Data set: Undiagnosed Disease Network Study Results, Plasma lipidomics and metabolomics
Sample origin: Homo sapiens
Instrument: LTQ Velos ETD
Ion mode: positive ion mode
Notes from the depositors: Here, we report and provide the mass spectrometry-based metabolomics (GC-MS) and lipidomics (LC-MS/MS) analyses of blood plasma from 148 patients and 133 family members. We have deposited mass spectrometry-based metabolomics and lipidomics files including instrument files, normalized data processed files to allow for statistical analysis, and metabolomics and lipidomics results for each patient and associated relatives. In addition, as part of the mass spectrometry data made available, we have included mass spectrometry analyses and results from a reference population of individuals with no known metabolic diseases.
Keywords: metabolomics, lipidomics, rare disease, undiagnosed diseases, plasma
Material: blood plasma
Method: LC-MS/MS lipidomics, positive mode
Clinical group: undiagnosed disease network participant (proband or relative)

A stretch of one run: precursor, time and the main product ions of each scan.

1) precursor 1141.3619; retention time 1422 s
strong (>30%): 874.7816 875.3843 886.8747 900.6058 965.9560 980.6561 1056.7888 1082.6982 1106.4916 1124.8435

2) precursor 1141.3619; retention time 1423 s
strong (>30%): 900.6682 901.5992 977.7349 1023.3617 1080.5284 1083.5186 1105.3105 1123.8308
medium (5-30%): 821.6821 853.5827

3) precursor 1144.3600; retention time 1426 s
strong (>30%): 461.3218 823.4980 838.7977 910.7106 1008.8665 1028.6050 1059.7189 1084.0378 1099.8848 1126.1536

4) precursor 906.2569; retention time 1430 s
strong (>30%): 149.0448 221.0843 281.0511 341.0176 355.0697 359.0284 429.0885
medium (5-30%): 184.0733 225.0428 299.0615

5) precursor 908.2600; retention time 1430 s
strong (>30%): 149.0448 221.0843 281.0512 341.0176 342.0181 343.0156 355.0698 356.0705 357.0676 359.0284

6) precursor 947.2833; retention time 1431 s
strong (>30%): 184.0726 889.6188
medium (5-30%): 279.9774 316.1115 387.2387 390.4451 449.9647 565.8419 669.5772 771.5599

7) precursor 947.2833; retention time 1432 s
strong (>30%): 888.5311 889.6258 911.5447
medium (5-30%): 837.7628 862.5778 887.6022 897.6403 928.5864 929.6301 930.7702

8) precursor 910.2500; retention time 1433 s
strong (>30%): 149.0446 221.0840 223.0805 281.0510 341.0174 342.0181 343.0151 355.0691 356.0700 357.0673

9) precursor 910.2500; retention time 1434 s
strong (>30%): 357.1027 429.0608 430.1143 431.0905 432.0707 433.0725
medium (5-30%): 343.0279 355.0727 356.1008 358.1049

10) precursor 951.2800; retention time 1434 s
strong (>30%): 835.7405 865.7350 866.6509 892.6811 893.7428 915.5712
medium (5-30%): 548.4288 808.7885 889.6401 890.6495

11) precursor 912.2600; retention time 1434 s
strong (>30%): 896.1854 897.1895

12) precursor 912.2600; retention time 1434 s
strong (>30%): 342.9752 357.0353 358.0488 359.0141 430.0368 431.0451 432.0481 433.0172
medium (5-30%): 356.0291 434.0261

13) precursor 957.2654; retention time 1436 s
strong (>30%): 264.2682
medium (5-30%): 252.2677 265.2714 282.2794 616.6382 654.6149 655.6268 778.6091
weak (<5%): 632.6322

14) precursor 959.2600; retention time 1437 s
strong (>30%): 264.3145 838.4835 840.5113 874.1678 877.6126 899.6617 900.6409 923.6791 940.6772 941.6048

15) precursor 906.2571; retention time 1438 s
strong (>30%): 149.0446 221.0839 225.0424 281.0505 341.0171 355.0691 359.0277 429.0879
medium (5-30%): 299.0609 415.0359

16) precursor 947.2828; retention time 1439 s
strong (>30%): 632.2471 889.6156
medium (5-30%): 643.3359 648.2716 655.5615 816.0454 852.5912 863.7918 912.7258 930.5945

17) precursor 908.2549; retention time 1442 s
strong (>30%): 149.0447 221.0844 223.0806 281.0511 341.0156 343.0149 355.0694 356.0701 357.0670 361.0252

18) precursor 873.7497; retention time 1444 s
strong (>30%): 599.4962 814.6508 837.6835 838.6650 855.6903 856.6933
medium (5-30%): 594.3719 595.3787 815.5004 854.6508

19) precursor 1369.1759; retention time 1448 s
strong (>30%): 1335.9269
medium (5-30%): 1159.8429 1247.2316 1247.9304 1335.1996 1351.9469
weak (<5%): 1173.9042

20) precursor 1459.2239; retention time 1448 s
strong (>30%): 1234.8312 1248.9987 1322.9314 1337.0258 1411.2015 1425.0121
medium (5-30%): 967.3990 1146.7344 1161.0714 1248.0275

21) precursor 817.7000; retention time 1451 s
strong (>30%): 184.0298 185.0466
medium (5-30%): 186.0709 799.6760

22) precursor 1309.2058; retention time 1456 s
strong (>30%): 1188.9636 1276.9037
medium (5-30%): 1100.8903 1114.9500 1188.0637 1292.9514

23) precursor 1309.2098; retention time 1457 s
strong (>30%): 1187.9891 1276.0175
medium (5-30%): 1100.0182 1114.1102 1187.0272 1292.0255

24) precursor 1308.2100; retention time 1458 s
strong (>30%): 1186.8572 1274.9486
medium (5-30%): 1024.9973 1098.8245 1112.8757 1274.2233 1290.3578 1291.0482

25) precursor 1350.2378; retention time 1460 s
strong (>30%): 644.6160 645.5936 687.4659 727.1691 728.2568 1157.9807 1264.7312 1303.8716 1315.0187 1332.7805

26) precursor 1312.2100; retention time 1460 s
strong (>30%): 1190.9629 1279.1421 1295.1486
medium (5-30%): 1101.9989 1102.9210 1117.1191 1189.8994 1205.1124 1278.4602 1294.5135

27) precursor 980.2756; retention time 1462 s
strong (>30%): 149.0447 221.0841 225.0426 281.0509 299.0613 341.0173 355.0694 359.0281 415.0363
medium (5-30%): 147.0655

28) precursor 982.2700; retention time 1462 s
strong (>30%): 147.0653 149.0447 221.0841 225.0427 281.0508 299.0611 341.0172 343.0152 355.0695 359.0281

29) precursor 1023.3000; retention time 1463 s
strong (>30%): 742.8716 779.6237 853.7297 905.1253 985.6942 988.7429
medium (5-30%): 418.7492 906.6884 918.3384 963.6669

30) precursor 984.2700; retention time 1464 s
strong (>30%): 149.0446 221.0842 225.0421 281.0510 282.0508 283.0480 341.0180 343.0148 355.0695 357.0680

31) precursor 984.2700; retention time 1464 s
strong (>30%): 281.0334 282.0608 283.0920 357.0837 429.0331 430.0853 431.0748 432.0531 505.1199 506.1102

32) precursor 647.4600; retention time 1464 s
strong (>30%): 441.2125 591.2988
medium (5-30%): 347.0909 385.1659

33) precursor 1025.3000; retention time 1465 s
strong (>30%): 715.6996 803.0217 851.7513 909.6282 981.3803 982.7110
medium (5-30%): 681.4703 905.6226 987.7014 994.6082

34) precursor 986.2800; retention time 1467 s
strong (>30%): 280.9323 281.9330 282.9613 342.9324 430.9908 431.9594 432.9926 504.9948 505.9948 506.9866

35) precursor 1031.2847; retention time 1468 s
strong (>30%): 749.7227 750.5017 836.7310 852.6081 900.6143 972.5406 973.6299 999.8248 1013.8776
medium (5-30%): 1016.0616

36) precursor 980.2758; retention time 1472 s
strong (>30%): 149.0446 221.0840 225.0425 281.0508 299.0612 341.0172 355.0694 359.0281 415.0364
medium (5-30%): 147.0655

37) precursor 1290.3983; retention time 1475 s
strong (>30%): 1155.1931 1173.8505 1175.7178 1206.1724 1273.0795
medium (5-30%): 602.5491 1219.5116 1228.3585 1232.6495 1238.9633

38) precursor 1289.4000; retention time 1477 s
strong (>30%): 886.4500 1201.1228 1204.6819 1229.5320 1270.7531 1271.6411
medium (5-30%): 480.2404 1156.6058 1230.5807 1251.9805

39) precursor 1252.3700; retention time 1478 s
strong (>30%): 1203.1259
medium (5-30%): 1131.0533 1202.2651 1218.9067

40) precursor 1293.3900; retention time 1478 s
strong (>30%): 475.1779 907.1582 944.7805 1091.8655 1189.0450 1212.0004 1232.5441 1238.6617 1239.5667 1273.8484

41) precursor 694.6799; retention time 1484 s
strong (>30%): 618.6516 636.5625 676.6042
medium (5-30%): 309.3183 311.2916 610.3240 638.2913 659.7617 663.3296 675.7589

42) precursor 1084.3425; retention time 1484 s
strong (>30%): 236.9673
medium (5-30%): 237.9927 281.0142 311.0959 341.9682 354.9823 355.9845 371.0702 429.0682
weak (<5%): 340.9677

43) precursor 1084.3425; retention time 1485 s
strong (>30%): 236.9520
medium (5-30%): 280.9918 311.0654 355.0098 370.9313 429.0707 445.0028 458.9645 681.0630 902.9752

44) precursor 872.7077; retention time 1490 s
strong (>30%): 183.9954
medium (5-30%): 616.4856 814.6906 826.6145 853.5975
weak (<5%): 615.5109 837.5617 854.6595 855.6561

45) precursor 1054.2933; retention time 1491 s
strong (>30%): 149.0446 221.0840 225.0426 281.0508 282.0515 299.0609 341.0172 342.0179 355.0692 356.0701

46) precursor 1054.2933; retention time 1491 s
strong (>30%): 149.0446 221.0840 225.0424 281.0508 299.0611 341.0172 355.0692 359.0281 415.0359
medium (5-30%): 147.0654

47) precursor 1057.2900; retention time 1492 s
strong (>30%): 149.0446 221.0842 225.0428 281.0508 282.0510 341.0172 342.0178 355.0693 356.0702 357.0668

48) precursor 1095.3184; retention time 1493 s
strong (>30%): 758.2999 813.5704 1037.0367 1078.7272
medium (5-30%): 567.4851 760.4617 814.3568 1003.4966 1075.9751 1077.8757

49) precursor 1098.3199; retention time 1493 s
strong (>30%): 798.6827 936.4404 954.7183 1039.8842 1040.7059 1062.7914 1079.8502
medium (5-30%): 870.0358 965.7303 1070.5099

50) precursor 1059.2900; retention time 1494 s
strong (>30%): 149.0447 221.0842 222.0850 281.0509 282.0513 283.0481 343.0152 355.0695 356.0705 357.0674

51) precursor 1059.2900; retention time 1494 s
strong (>30%): 280.9614 282.9416 354.9529 355.9420 356.9525 357.9470 430.9822 432.0733 504.9865 505.9931

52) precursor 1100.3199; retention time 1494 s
strong (>30%): 500.3452 844.6748 868.6967 905.0321 926.6865 929.7082 1060.0007 1064.9353 1074.8710 1082.1666

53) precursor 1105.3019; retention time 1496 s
strong (>30%): 465.7145 765.2429 1046.9105 1070.7384 1074.9070 1075.7769 1088.7848
medium (5-30%): 878.8884 963.9938 1059.1985

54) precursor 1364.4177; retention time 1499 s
strong (>30%): 739.5056 746.5505 760.4395 781.5968 1135.6526 1162.8076 1188.9752 1230.7604 1305.1217 1305.9257

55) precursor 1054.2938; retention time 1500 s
strong (>30%): 147.0653 149.0447 221.0840 225.0425 281.0504 282.0506 299.0609 341.0175 355.0693 356.0689

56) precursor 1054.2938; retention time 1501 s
strong (>30%): 149.0446 221.0841 225.0427 281.0509 299.0612 341.0173 355.0692 359.0286 415.0363
medium (5-30%): 147.0653

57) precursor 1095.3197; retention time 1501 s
strong (>30%): 867.9140 1039.0195 1039.9252 1061.8568 1079.7812
medium (5-30%): 527.3973 786.5121 799.7170 1036.8250 1084.7734

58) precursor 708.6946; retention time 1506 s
strong (>30%): 632.5301 650.5441
medium (5-30%): 341.2496 411.3071 435.3951 575.4904 663.3192 673.5376 690.3862 691.4852

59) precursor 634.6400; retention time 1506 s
strong (>30%): 264.2684 265.2716
medium (5-30%): 252.2682 253.2717 266.2740 282.2788 283.2820 284.2847 368.3883 616.6356

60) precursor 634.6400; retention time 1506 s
strong (>30%): 264.2213 265.2045 616.5601
medium (5-30%): 266.1971 282.2011 283.2278 604.5389 615.6077
weak (<5%): 369.3336 603.5772

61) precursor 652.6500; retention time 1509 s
strong (>30%): 634.6490
medium (5-30%): 266.2841 280.2991 284.2941 298.3099 354.3723 368.3887 616.6368

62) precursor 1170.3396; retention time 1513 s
strong (>30%): 1063.8639 1152.7773 1153.9177
medium (5-30%): 918.5844 989.0113 1086.9323 1111.8767 1113.3359 1136.6967 1148.1512

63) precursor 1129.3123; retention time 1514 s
strong (>30%): 147.0652 149.0445 221.0839 225.0425 281.0506 299.0607 341.0171 355.0691 356.0694 359.0273

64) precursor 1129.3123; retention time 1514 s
strong (>30%): 149.0445 221.0839 225.0423 281.0506 299.0609 341.0173 342.0176 355.0691 356.0699 359.0277

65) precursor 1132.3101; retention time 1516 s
strong (>30%): 149.0446 221.0840 225.0426 281.0504 283.0475 341.0173 342.0179 343.0154 355.0691 357.0670

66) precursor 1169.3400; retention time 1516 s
strong (>30%): 891.4092 1118.8563 1150.5737
medium (5-30%): 675.7885 1035.5326 1151.2584

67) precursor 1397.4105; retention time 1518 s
strong (>30%): 237.0790
medium (5-30%): 207.0685 223.0629 238.0798 239.0755 311.0984
weak (<5%): 163.0598

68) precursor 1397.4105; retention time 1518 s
strong (>30%): 1349.1609
medium (5-30%): 1127.1436 1348.4320

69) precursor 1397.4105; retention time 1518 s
strong (>30%): 237.0791
medium (5-30%): 207.0691 223.0635 238.0804 311.0982
weak (<5%): 163.0612

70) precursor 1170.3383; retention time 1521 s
strong (>30%): 919.3955 954.5988 1112.5012 1113.9424
medium (5-30%): 916.4857 938.3942 1149.5270 1154.6661

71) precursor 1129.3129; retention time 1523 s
strong (>30%): 147.0654 149.0448 207.0321 221.0843 225.0428 281.0508 299.0618 341.0171 355.0688 356.0708

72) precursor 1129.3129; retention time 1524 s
strong (>30%): 149.0445 221.0838 225.0424 281.0510 299.0609 341.0175 355.0689 356.0704 359.0276
medium (5-30%): 207.0318

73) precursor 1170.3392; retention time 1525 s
strong (>30%): 927.2592 1040.7490 1055.7012 1112.5645 1142.6852 1152.7996
medium (5-30%): 889.5961 945.8792 1086.5680 1146.8867

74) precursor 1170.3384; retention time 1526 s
strong (>30%): 1152.7567
medium (5-30%): 852.1014 890.6187 913.6786 1055.1661 1056.3556 1110.0975 1114.7535 1127.5963
weak (<5%): 914.6833

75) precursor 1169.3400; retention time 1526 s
strong (>30%): 887.7123 1113.7203 1132.6749 1150.8367 1151.7250
medium (5-30%): 370.9929 595.2430 668.4987 826.8061 1108.6382

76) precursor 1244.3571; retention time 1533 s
strong (>30%): 1226.8406
medium (5-30%): 795.5447 804.6043 870.8641 986.5143 1154.6152 1184.7815 1203.9164 1209.5001 1227.9128

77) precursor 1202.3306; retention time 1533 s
strong (>30%): 147.0655 149.0447 207.0319 221.0841 225.0427 281.0509 299.0610 341.0172 355.0692 359.0283

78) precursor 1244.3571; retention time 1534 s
strong (>30%): 1225.8694 1226.8279
medium (5-30%): 419.4539 895.5877 969.4413 1112.1116 1128.4340 1183.7083 1184.6174 1219.3491

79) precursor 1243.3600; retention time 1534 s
strong (>30%): 1224.9344 1225.8253
medium (5-30%): 1140.9714 1182.8912
weak (<5%): 892.6152 959.6018 1111.0389

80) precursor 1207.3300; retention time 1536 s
strong (>30%): 280.9302 281.9613 282.9354 354.9789 355.9703 356.9624 429.0060 429.9631 430.9727 431.9869

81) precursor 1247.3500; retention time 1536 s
strong (>30%): 898.1650 1131.7775 1191.7743 1211.7708 1215.7804
medium (5-30%): 968.4848 1161.8358 1168.9370

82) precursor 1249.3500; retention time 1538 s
strong (>30%): 282.1745 426.8317 430.0935 635.3778 1073.0641 1192.2471 1212.8184 1215.5450 1219.7126 1232.0325

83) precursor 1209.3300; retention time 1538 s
strong (>30%): 282.9839 343.0167 344.0200 355.0770 357.0837 358.9896 431.0434 432.0382 433.0767 504.0784

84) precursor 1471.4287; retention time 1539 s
strong (>30%): 1423.0322
medium (5-30%): 1201.5756 1310.0638 1412.1294 1423.6802

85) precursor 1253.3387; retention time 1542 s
strong (>30%): 1166.6676 1170.1063 1195.8903 1213.5594 1236.9525
medium (5-30%): 1113.9249 1176.7996 1207.6083 1226.0311 1231.4729

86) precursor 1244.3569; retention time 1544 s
strong (>30%): 1225.9191
medium (5-30%): 429.1249 771.4523 922.6112 923.7994 1138.1984 1189.0431 1190.6105 1209.1104 1226.8124

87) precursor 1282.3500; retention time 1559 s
strong (>30%): 281.0499 283.1227 343.0787 355.0722 356.0715 357.1238 429.1452 430.0551 431.0751 505.0744

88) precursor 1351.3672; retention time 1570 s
strong (>30%): 147.0654 149.0443 207.0318 221.0839 225.0426 281.0505 299.0609 341.0171 355.0695 359.0270

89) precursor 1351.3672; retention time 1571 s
strong (>30%): 147.0654 149.0446 207.0321 221.0840 225.0426 266.9990 281.0508 299.0610 341.0169 355.0698

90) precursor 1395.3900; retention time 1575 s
strong (>30%): 1143.9370 1353.3911 1357.9603 1376.7888 1377.8193 1387.2538 1393.8887

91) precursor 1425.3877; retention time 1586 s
strong (>30%): 149.0448 207.0325 221.0843 225.0426 266.9990 281.0510 285.0093 299.0606 341.0174 355.0696

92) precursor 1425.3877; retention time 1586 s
strong (>30%): 149.0446 207.0318 221.0840 225.0426 266.9988 281.0509 299.0612 341.0174 355.0695 359.0284

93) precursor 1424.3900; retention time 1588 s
strong (>30%): 340.9714 355.0088 429.0514 503.0055
medium (5-30%): 324.9416 326.9421 369.0693 414.9376
weak (<5%): 577.1672

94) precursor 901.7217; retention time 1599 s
strong (>30%): 621.5095 901.7264
medium (5-30%): 599.5470 619.5296 622.5135 623.5202
weak (<5%): 883.7440

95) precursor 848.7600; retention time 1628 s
strong (>30%): 549.4303 550.4191 551.3968 574.4254 575.3947 576.3992 577.4117 603.4333 831.5939
medium (5-30%): 813.6102

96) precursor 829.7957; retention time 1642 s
strong (>30%): 523.4719 570.5461
medium (5-30%): 225.2220 272.2968
weak (<5%): 328.0700 565.1551 765.7450

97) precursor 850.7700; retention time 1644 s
strong (>30%): 549.4424 550.4427 551.4262 576.4726 577.4621 578.4428 579.4277
medium (5-30%): 604.4821 605.4673 833.6883

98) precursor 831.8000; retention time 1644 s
strong (>30%): 524.4746 525.4777 571.5496 572.5532
medium (5-30%): 95.0852 225.2209 523.4710 570.5469 575.5028
weak (<5%): 501.4639

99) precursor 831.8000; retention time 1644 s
strong (>30%): 524.4071 525.3815 571.5156 572.4643
medium (5-30%): 523.4102 549.4029 570.5023 575.4031 603.5214 814.6763

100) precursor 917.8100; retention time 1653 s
strong (>30%): 601.3973 607.4597 613.4802 635.3796 647.4798 661.5077 900.6447
medium (5-30%): 619.4835 625.5344 653.6814

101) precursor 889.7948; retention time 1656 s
strong (>30%): 589.5112 590.5001 591.5129 592.4815 601.4999 602.4714 872.7356
medium (5-30%): 603.4681 604.4899 854.7940

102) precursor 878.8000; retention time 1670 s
strong (>30%): 577.5215 578.5608 579.5168 604.5473 605.5173
medium (5-30%): 603.5383 861.7507

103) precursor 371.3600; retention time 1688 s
strong (>30%): 162.0631 216.1458 243.2630 244.1976 245.2044 258.2097 259.2309 260.2492 274.2434 288.2471

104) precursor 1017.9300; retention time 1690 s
strong (>30%): 369.2903 649.5234
medium (5-30%): 493.4338 565.4998 647.5171
weak (<5%): 737.6677

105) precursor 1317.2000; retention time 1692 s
strong (>30%): 1298.9623 1299.9059
medium (5-30%): 984.6095 1226.5338 1260.3940 1267.7847 1282.0709 1286.7838 1291.8512 1292.9209

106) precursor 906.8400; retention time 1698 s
strong (>30%): 604.4942 605.4933 606.4715 607.4684
medium (5-30%): 578.4732 579.4417 603.5106 632.5093 633.5070 889.7224

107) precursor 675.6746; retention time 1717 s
strong (>30%): 305.2360 306.2361 307.2304 369.2876
medium (5-30%): 370.3508 371.4505 658.7031

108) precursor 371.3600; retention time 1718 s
strong (>30%): 135.0399 149.0541 216.1415 243.2166 244.2034 258.1810 259.1852 260.2193 274.2381 288.2681

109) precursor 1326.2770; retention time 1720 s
strong (>30%): 675.1051 960.0259 1267.2102 1268.8098 1279.1514
medium (5-30%): 734.6450

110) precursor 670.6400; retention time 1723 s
strong (>30%): 303.2452 370.3975
medium (5-30%): 371.3558 652.6156

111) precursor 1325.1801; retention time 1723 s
strong (>30%): 674.4803 1267.8173 1294.9066
medium (5-30%): 985.5514 1006.4850 1142.1901 1257.4020 1269.0405 1280.6757 1292.3708

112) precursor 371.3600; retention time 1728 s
strong (>30%): 135.0154 162.0750 190.1178 204.1366 234.1732 244.1561 245.1385 258.1654 259.2307 288.2030

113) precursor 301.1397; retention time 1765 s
strong (>30%): 301.1383
medium (5-30%): 171.0093 175.1819 179.2101 205.2260 240.2077 244.2099 245.0798 255.2590 257.0284

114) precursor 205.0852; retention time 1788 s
strong (>30%): 104.0702 105.0737 205.0876
medium (5-30%): 95.9245

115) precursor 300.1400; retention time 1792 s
strong (>30%): 140.1104 183.0620 185.0935 200.0461 239.2961 242.0436 283.2582
medium (5-30%): 191.0657

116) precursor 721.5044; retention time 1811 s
strong (>30%): 545.3505 595.3411 597.5124 635.9667 660.9167 661.9550 663.1296 703.6689
medium (5-30%): 636.6137 685.5626

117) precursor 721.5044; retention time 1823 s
strong (>30%): 397.2745 577.4749 595.2862 636.4780 661.5603 663.5056 685.5694 702.5012 703.4993 704.5624

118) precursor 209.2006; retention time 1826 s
strong (>30%): 139.0382 148.9634 166.8835 191.1548
medium (5-30%): 100.1016 152.9798
